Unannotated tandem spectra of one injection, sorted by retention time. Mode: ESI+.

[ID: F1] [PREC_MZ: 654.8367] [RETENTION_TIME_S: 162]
638.3121, 999
637.3082, 823
582.2493, 318
581.2452, 476
526.1869, 79
525.1823, 149
393.0886, 51
337.0250, 50

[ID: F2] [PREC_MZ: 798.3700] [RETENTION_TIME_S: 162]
798.3782, 87
738.2729, 173
660.2897, 60
659.7898, 65
659.2864, 999
638.3225, 53
637.3218, 87
301.1443, 87

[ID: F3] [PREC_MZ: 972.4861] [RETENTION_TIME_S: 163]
972.4863, 327
655.3361, 53
654.3350, 429
638.3130, 175
637.3082, 999
581.2459, 126

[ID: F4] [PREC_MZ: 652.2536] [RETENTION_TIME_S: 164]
635.2922, 999
579.2431, 40
184.0729, 287

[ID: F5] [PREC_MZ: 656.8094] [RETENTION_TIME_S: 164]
656.8149, 269
654.3357, 134
640.3182, 369
639.3171, 999
638.3078, 52
637.3080, 720
616.1805, 77
584.2536, 82
583.2483, 346
582.2449, 72
581.2444, 204
527.1904, 66
525.1837, 48

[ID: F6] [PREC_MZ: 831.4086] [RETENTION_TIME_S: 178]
831.4130, 205
553.2582, 999

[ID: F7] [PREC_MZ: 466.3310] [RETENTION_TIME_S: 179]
466.3328, 999
449.4056, 11
449.3874, 21
449.3700, 55
449.1284, 11
448.3360, 53
448.3215, 73
413.3388, 27
392.2927, 32
312.3264, 95
302.1472, 22
294.3176, 245
239.1529, 104
155.0104, 20
133.0896, 18
89.0628, 11

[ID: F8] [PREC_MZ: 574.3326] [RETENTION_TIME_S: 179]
296.1845, 50
279.1591, 999
205.0846, 289
149.0208, 405

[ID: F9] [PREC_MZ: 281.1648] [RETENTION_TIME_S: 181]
281.1639, 267
207.0913, 204
206.0865, 70
151.0276, 999
150.0253, 836
149.0221, 602

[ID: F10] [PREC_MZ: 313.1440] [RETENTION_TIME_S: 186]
313.1442, 691
296.1932, 46
295.2484, 46
278.2312, 40
271.9348, 83
269.0301, 44
239.0776, 76
212.1313, 60
205.0872, 337
149.0226, 999
91.0540, 754
59.0621, 43

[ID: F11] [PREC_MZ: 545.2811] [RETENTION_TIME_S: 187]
545.2821, 565
435.1721, 999
379.1066, 97
229.0023, 289
183.0396, 109

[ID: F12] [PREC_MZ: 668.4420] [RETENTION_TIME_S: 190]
668.4467, 999
651.4363, 71
651.3847, 33
651.3215, 61
651.3023, 102
650.5276, 33
650.4808, 69
650.3085, 66
650.1101, 26
608.5073, 651
608.4024, 81
608.3702, 32
607.4774, 54
390.2996, 36
390.2745, 51
384.2505, 72
383.2578, 161
367.2949, 39
330.2439, 37
328.2194, 28
324.2289, 300
323.2260, 365
310.2100, 296
309.2088, 448
302.1468, 85
301.1461, 74
59.0621, 59

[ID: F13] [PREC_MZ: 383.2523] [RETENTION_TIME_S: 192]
383.2536, 939
323.2247, 999
301.1422, 201

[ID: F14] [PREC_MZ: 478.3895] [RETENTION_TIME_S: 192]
478.3839, 999
461.3888, 67
461.2766, 125
461.2130, 33
443.3928, 33
443.3333, 33
443.2828, 65
443.2590, 82
443.2323, 65
437.1942, 65
419.3154, 48
315.1480, 83
169.0793, 40
88.1109, 612

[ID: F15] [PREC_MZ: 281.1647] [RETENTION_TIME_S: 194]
281.1658, 240
207.0913, 160
206.0884, 71
205.0844, 47
151.0271, 999
150.0257, 767
149.0217, 565

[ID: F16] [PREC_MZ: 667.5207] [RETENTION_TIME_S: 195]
667.5222, 999
607.4976, 171
383.2480, 44
327.2219, 9
323.2264, 147
309.2104, 192

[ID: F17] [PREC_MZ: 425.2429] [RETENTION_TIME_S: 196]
425.2450, 225
384.2506, 172
343.1951, 57
324.2277, 999
323.2278, 245
80.9477, 67

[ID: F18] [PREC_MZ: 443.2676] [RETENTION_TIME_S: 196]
443.2625, 999
383.2492, 254
341.2343, 30
323.2252, 674
309.2102, 531

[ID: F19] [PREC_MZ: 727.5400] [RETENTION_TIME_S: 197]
727.5377, 173
667.5215, 999
607.5008, 48
443.2684, 251
383.2522, 115
323.2261, 56
309.2104, 101

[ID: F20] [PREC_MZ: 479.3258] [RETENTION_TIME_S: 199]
479.3277, 999
477.8044, 17
461.3710, 38
444.3408, 18
443.2681, 44
419.2353, 19
391.2835, 34
383.2533, 41
375.2511, 19
329.2519, 34
323.2128, 17
309.2156, 27
149.0198, 27
89.1148, 104
88.1119, 344
59.0620, 195

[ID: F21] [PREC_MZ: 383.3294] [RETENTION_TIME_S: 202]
383.3309, 999
323.2270, 129
301.1413, 377

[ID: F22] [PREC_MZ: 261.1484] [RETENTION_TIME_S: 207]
226.1791, 434
226.1451, 72
208.1684, 69
202.0990, 513
201.0296, 273
200.0107, 409
178.0683, 193
160.0016, 183
159.0248, 61
158.9986, 182
158.9883, 61
158.0151, 272
149.1258, 59
141.0027, 343
139.9983, 199
99.9758, 457
98.9748, 999

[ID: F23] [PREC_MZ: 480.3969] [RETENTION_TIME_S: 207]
480.3940, 999
463.3764, 452
462.2598, 27
462.2323, 57
445.3644, 175
439.3126, 86
427.3521, 123
417.3780, 50
403.3531, 33
371.0900, 32
338.2159, 98
267.1817, 54
239.1473, 67
223.0607, 25
177.0872, 74
167.9931, 192
90.1138, 43
90.0634, 23
89.1129, 162
88.1115, 573
88.0763, 23
59.0647, 68

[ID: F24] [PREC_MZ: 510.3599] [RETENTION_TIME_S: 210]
510.3639, 999
492.3634, 64
492.3389, 35
475.3477, 40
475.3395, 23
459.3773, 17
459.3408, 90
449.2922, 17
448.3048, 63
433.3335, 141
433.3063, 38
425.3326, 27
417.3418, 48
399.3129, 26
369.3423, 334
338.3403, 28
293.2752, 18
251.1316, 45
217.1159, 23
215.1840, 15
209.1156, 236
184.0731, 59
161.1315, 20
153.0549, 80
151.1487, 23
142.0237, 147
123.1157, 17
95.0847, 18

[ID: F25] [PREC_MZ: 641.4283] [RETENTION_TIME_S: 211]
641.4310, 840
624.4189, 69
624.3926, 63
581.2526, 72
251.1198, 51
219.1742, 999

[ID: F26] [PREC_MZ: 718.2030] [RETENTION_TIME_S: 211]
718.2063, 221
616.1818, 999

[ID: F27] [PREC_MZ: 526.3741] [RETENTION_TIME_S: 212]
526.3770, 999
509.4119, 70
509.3628, 67
509.3344, 20
508.3770, 20
491.3720, 20
491.3382, 83
482.2385, 19
466.3932, 19
466.2516, 43
431.3074, 25
421.3411, 49
413.2650, 75
405.3377, 80
343.2955, 44
327.2057, 21
269.1086, 63
239.1280, 23
221.1203, 35
207.2113, 43
197.1177, 50
186.0781, 20
184.0740, 20
181.1198, 82
155.0634, 28
133.0927, 34
123.1113, 20
111.1219, 34

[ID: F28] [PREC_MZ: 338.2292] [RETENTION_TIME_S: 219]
279.1590, 158
149.0216, 114
88.1150, 41
60.0837, 214
60.0653, 222
59.0617, 999

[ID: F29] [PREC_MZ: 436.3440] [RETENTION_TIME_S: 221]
436.3436, 999
419.3759, 146
419.3167, 23
395.1043, 50
391.2897, 450
377.1315, 71
279.1595, 96
261.0409, 67
217.0597, 19
167.0336, 58
149.0226, 316
113.1333, 29

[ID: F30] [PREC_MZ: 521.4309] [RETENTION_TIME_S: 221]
521.4341, 999
503.4441, 62
503.3267, 123
243.1797, 14
185.0755, 25
184.0726, 118
149.0189, 50
129.1002, 42
104.1035, 37
59.0613, 218

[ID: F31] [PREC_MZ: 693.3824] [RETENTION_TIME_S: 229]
693.3877, 999
633.1727, 22
415.2709, 281
414.2693, 317
413.2661, 142
303.1507, 46
302.1447, 106
301.1421, 85
59.0622, 40

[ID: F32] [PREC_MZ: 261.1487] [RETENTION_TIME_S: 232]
244.1334, 321
226.1793, 69
219.0637, 203
201.0673, 129
159.0063, 115
157.0271, 172
139.9974, 162
99.9807, 251
99.9727, 137
98.9730, 999
54.9888, 68

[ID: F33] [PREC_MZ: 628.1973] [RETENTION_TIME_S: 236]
628.1976, 936
611.3285, 41
611.1582, 41
593.1638, 45
445.1200, 325
429.0930, 163
371.1024, 999
355.0712, 810
341.0191, 172
297.0803, 70
281.0493, 136
266.9986, 153
241.0703, 40
223.0627, 239
207.0323, 54

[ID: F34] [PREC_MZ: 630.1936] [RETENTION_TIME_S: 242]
630.1958, 999
613.3027, 68
613.1721, 67
595.1541, 121
529.2907, 32
447.1200, 226
446.1193, 66
445.1221, 60
431.0850, 98
373.1007, 546
372.1019, 167
371.1020, 326
357.0677, 384
356.0718, 157
355.0678, 246
343.0182, 73
341.0184, 52
299.0812, 44
283.0491, 50
281.0479, 68
269.0070, 34
268.9921, 46
267.9968, 33
266.9988, 54
240.1346, 31
225.0607, 82
224.0619, 54
223.0631, 123

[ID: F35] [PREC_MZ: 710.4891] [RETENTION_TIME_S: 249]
710.4818, 999
708.2409, 15
693.4946, 61
693.3846, 87
692.4898, 20
666.4378, 17
666.4016, 50
652.3861, 31
650.7626, 16
650.2828, 17
650.1415, 181
648.1502, 18
637.3239, 19
625.3996, 19
614.1627, 14
595.5426, 35
595.5179, 19
595.4937, 18
586.9040, 14
586.8513, 21
586.7880, 16
432.2393, 44
431.2352, 47
430.2405, 17
415.3866, 13
415.2138, 16
413.2664, 25
59.0617, 30

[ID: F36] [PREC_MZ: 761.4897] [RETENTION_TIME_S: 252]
761.4911, 999
744.5710, 23
744.4611, 96
701.3958, 20
688.4000, 24
219.1735, 495
179.1058, 31

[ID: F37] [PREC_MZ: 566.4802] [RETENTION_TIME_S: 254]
566.4751, 999
479.3692, 28
369.3516, 702
88.1115, 193

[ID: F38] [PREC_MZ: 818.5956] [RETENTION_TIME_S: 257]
818.5950, 999
800.5850, 197
184.0716, 113

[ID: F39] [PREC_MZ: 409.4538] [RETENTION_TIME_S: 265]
409.4526, 999
392.2870, 109
280.1618, 10
279.1588, 5
241.2632, 8
213.2325, 9
168.0352, 8
167.0331, 17
150.0251, 56
149.0220, 108

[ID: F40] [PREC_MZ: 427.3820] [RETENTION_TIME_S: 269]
410.3979, 464
410.2708, 239
409.3744, 418
409.3426, 359
392.3886, 351
383.1847, 636
383.1631, 405
366.9641, 170
344.9857, 837
341.1518, 164
341.1310, 764
324.3320, 359
301.1444, 333
262.9873, 383
239.2370, 411
197.1238, 166
185.1191, 522
179.1009, 158
165.0894, 190
149.0201, 577
121.0975, 292
119.0814, 258
119.0452, 282
105.0286, 999
104.9909, 303
88.1100, 762
62.9823, 164
59.0608, 244

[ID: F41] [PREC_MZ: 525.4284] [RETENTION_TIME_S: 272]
525.4238, 999
508.2142, 13
507.3698, 36
490.4861, 7
490.3973, 81
490.1995, 14
484.3506, 11
479.3656, 7
465.2318, 12
430.3776, 31
421.3627, 7
413.2625, 10
301.1424, 21
185.0759, 18
184.0726, 87
104.1059, 13
88.1117, 7
59.0621, 160

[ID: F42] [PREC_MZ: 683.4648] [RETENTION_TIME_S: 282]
683.4647, 999
643.2943, 58
623.3192, 786
622.3195, 121
567.2565, 120
566.2510, 56
511.1931, 130
510.1909, 90
59.0617, 38

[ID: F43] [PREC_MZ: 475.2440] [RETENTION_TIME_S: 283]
419.1672, 999
418.1612, 271
417.1514, 42
307.0395, 56
165.0286, 47
147.0203, 79

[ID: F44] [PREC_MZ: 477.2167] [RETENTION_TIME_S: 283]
477.2224, 75
417.1607, 999
361.0977, 326
335.1757, 428
305.0323, 98
279.1135, 186
271.2054, 120
223.0522, 95
215.1424, 72

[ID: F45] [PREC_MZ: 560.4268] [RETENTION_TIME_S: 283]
560.4316, 999
525.4231, 122
88.1110, 95

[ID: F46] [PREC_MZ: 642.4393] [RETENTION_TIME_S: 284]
625.3250, 999
569.2632, 104
568.2604, 47
513.1984, 105
512.1944, 75

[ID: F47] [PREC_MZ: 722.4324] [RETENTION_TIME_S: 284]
722.4246, 628
621.3124, 999
565.2482, 68
509.1876, 82
102.1274, 231

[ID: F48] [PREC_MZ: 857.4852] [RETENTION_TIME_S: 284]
857.4866, 915
839.6152, 51
839.5659, 70
799.6022, 45
797.5589, 85
797.4333, 999
797.3807, 58
644.2950, 51
643.2941, 432
622.3209, 89
621.3134, 54
579.2788, 42
579.2546, 57
361.0888, 78
275.0935, 94
237.1293, 57
237.1095, 80
219.1727, 91
184.0725, 201

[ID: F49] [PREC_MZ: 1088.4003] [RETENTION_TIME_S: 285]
1044.2277, 279
1028.4817, 69
984.2164, 68
966.2422, 67
644.2789, 301
643.2934, 999
638.3242, 218
621.3196, 448
621.2844, 45
616.1902, 812
616.1627, 362
616.1451, 89
468.3729, 93
468.2463, 226
467.9163, 117
467.2715, 163
467.2470, 268
451.3831, 160
423.9163, 89

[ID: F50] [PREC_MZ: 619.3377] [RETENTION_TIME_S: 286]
619.3353, 349
602.4887, 344
602.3449, 458
601.4706, 343
565.2671, 999
509.1945, 526
456.3445, 299
334.2536, 256
147.1182, 170

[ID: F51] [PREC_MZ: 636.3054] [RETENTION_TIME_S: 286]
621.3268, 229
621.2944, 433
619.5223, 254
619.4926, 127
619.4724, 999
619.4415, 102
619.2922, 51
618.5051, 229
601.5193, 301
601.4823, 677
565.2666, 97
565.2162, 97
335.2471, 112
219.1757, 318

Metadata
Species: Mus musculus
Study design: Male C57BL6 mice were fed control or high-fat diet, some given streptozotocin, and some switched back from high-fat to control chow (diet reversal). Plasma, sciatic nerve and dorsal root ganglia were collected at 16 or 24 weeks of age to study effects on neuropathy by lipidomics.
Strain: C57BL/6
Treatment: control diet
Material: plasma
Time: 16 weeks of age
Title: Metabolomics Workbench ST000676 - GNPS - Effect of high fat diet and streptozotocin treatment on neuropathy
